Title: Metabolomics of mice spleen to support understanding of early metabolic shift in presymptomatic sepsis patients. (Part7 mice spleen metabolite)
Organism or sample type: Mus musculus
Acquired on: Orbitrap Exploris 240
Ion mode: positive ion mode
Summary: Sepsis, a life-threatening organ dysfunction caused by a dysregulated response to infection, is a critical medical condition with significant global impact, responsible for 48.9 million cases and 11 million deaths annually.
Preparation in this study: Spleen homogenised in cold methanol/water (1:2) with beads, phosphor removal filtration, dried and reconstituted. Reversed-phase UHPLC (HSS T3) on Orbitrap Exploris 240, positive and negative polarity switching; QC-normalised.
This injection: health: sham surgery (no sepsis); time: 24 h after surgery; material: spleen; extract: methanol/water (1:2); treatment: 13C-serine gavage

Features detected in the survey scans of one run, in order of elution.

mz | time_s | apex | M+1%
240.079 | 348 | 1.5e6 | 10
259.105 | 348 | 1.2e6 | -
269.160 | 348 | 4.4e5 | 11
643.341 | 348 | 1.8e5 | -
202.107 | 348 | 1.4e5 | -
352.187 | 348 | 1.3e5 | -
249.127 | 349 | 1.2e6 | 10
464.025 | 349 | 2.7e5 | 51
464.275 | 349 | 2.6e5 | -
379.197 | 349 | 2.2e5 | -
333.156 | 349 | 2.1e5 | -
625.692 | 349 | 2.0e5 | -
420.235 | 349 | 1.6e5 | -
179.070 | 349 | 1.7e6 | 12
136.076 | 349 | 5.6e5 | -
218.079 | 349 | 4.5e5 | -
137.060 | 349 | 3.3e5 | -
636.337 | 349 | 2.4e5 | 79
436.218 | 349 | 2.1e5 | -
400.198 | 349 | 1.7e5 | -
265.122 | 350 | 8.5e5 | -
404.193 | 350 | 8.0e5 | 21
143.118 | 350 | 4.7e5 | -
782.253 | 350 | 4.3e5 | -
460.277 | 350 | 3.3e5 | -
221.170 | 350 | 2.3e5 | -
782.854 | 350 | 2.2e5 | -
631.006 | 350 | 2.1e5 | 78
705.392 | 350 | 1.9e5 | 119
288.192 | 350 | 1.7e5 | -
460.528 | 350 | 1.7e5 | -
652.856 | 350 | 1.5e5 | -
568.833 | 350 | 1.3e5 | -
189.123 | 351 | 1.5e6 | -
466.235 | 351 | 6.6e5 | 53
247.129 | 351 | 5.7e5 | -
782.453 | 351 | 4.7e5 | -
782.653 | 351 | 3.7e5 | -
861.431 | 351 | 3.0e5 | -
254.094 | 351 | 3.0e5 | -
782.051 | 351 | 2.0e5 | -
569.084 | 351 | 1.9e5 | -
458.179 | 351 | 1.8e5 | -
442.210 | 351 | 1.8e5 | -
569.334 | 351 | 1.6e5 | -
802.662 | 351 | 6.6e5 | -
802.462 | 351 | 6.2e5 | -
802.863 | 351 | 4.5e5 | -
245.090 | 351 | 3.3e5 | -
886.845 | 351 | 3.1e5 | 119
545.953 | 351 | 2.9e5 | -
803.063 | 351 | 2.9e5 | -
802.262 | 351 | 2.7e5 | -
104.071 | 351 | 2.6e5 | -
616.341 | 351 | 2.6e5 | -
595.345 | 351 | 2.4e5 | -
206.139 | 351 | 2.3e5 | -
853.161 | 351 | 2.1e5 | 101
308.158 | 351 | 1.8e5 | -
768.675 | 351 | 1.7e5 | -
300.155 | 351 | 1.5e5 | -
669.055 | 351 | 1.5e5 | -
665.636 | 351 | 1.4e5 | -
427.253 | 352 | 1.1e6 | -
185.128 | 352 | 9.5e5 | -
642.044 | 352 | 9.4e5 | 106
303.064 | 352 | 4.7e5 | -
204.136 | 352 | 3.6e5 | -
241.095 | 352 | 3.5e5 | -
459.190 | 352 | 3.3e5 | -
274.176 | 352 | 2.9e5 | -
583.684 | 352 | 2.0e5 | 71
401.287 | 352 | 1.7e5 | -
402.989 | 352 | 1.4e5 | -
290.171 | 353 | 1.7e5 | -
502.299 | 353 | 1.6e5 | -
252.109 | 353 | 1.5e5 | -
384.772 | 353 | 7.5e5 | 47
451.733 | 353 | 6.1e5 | 49
255.132 | 353 | 5.1e5 | -
306.145 | 353 | 4.3e5 | -
256.850 | 353 | 2.8e5 | 47
304.187 | 353 | 2.1e5 | 17
215.139 | 353 | 2.0e5 | -
300.217 | 353 | 1.8e5 | -
384.722 | 353 | 1.7e5 | 40
508.255 | 353 | 1.4e5 | 66
424.699 | 354 | 1.5e6 | 41
359.229 | 354 | 1.2e6 | 15
547.809 | 354 | 6.1e5 | 58
381.211 | 354 | 2.3e5 | -
326.169 | 354 | 1.7e5 | -
792.048 | 355 | 1.4e6 | 13
660.208 | 355 | 1.2e6 | 88
792.650 | 355 | 7.0e5 | -
660.710 | 355 | 6.4e5 | -
281.099 | 355 | 5.3e5 | -
269.160 | 355 | 3.5e5 | -
320.124 | 355 | 2.6e5 | -
734.743 | 355 | 2.5e5 | 122
